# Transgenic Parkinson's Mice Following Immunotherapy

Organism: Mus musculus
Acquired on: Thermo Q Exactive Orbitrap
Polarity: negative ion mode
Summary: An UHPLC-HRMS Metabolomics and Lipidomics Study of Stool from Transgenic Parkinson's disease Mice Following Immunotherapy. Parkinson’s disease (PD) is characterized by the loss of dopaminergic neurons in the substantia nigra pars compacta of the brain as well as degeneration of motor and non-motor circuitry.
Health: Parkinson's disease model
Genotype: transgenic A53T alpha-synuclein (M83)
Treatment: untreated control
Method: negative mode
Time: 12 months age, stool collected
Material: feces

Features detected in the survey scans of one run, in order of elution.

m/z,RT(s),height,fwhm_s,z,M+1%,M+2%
1608.709,657,3.2e4,206,1,30,-
248.974,657,6.1e4,14,-,-,-
798.635,657,1.5e4,10,-,-,-
870.806,657,1.3e4,83,-,-,-
808.628,657,1.2e4,10,-,-,-
248.927,658,1.9e4,2,-,-,-
226.941,658,1.5e4,3,-,-,-
729.646,660,1.7e4,10,-,-,-
385.014,660,2.8e4,2,-,-,-
384.851,661,2.4e4,4,-,-,-
520.777,661,2.1e4,4,-,-,-
356.105,662,1.6e4,5,-,-,-
248.922,662,3.0e4,7,-,-,-
384.859,662,2.2e4,2,-,-,-
248.974,663,6.2e4,10,-,-,-
249.003,663,3.7e4,3,-,-,-
385.018,663,2.6e4,2,-,-,-
1020.749,664,1.9e4,16,1,64,-
248.918,665,4.7e4,8,-,-,-
248.999,665,4.1e4,3,-,-,-
384.852,665,3.3e4,2,-,-,-
520.780,665,2.8e4,7,-,-,-
226.942,665,2.0e4,9,-,-,-
520.799,665,1.5e4,6,-,-,-
248.993,665,1.5e4,7,-,-,-
248.906,665,1.3e4,4,-,-,-
1394.720,666,1.5e4,176,-,-,-
384.895,667,1.8e4,56,-,-,-
520.847,667,1.7e4,79,-,-,-
249.007,668,1.5e4,7,-,-,-
249.011,668,1.3e4,3,-,-,-
1473.738,668,1.8e4,136,-,-,-
385.005,668,2.6e4,7,-,-,-
521.020,668,2.1e4,9,-,-,-
384.872,668,1.4e4,13,-,-,-
666.624,668,1.3e4,10,-,-,-
734.612,669,4.1e4,11,-,-,-
344.094,669,1.3e4,50,-,-,-
248.921,670,3.8e4,7,-,-,-
665.620,670,2.7e4,10,-,-,-
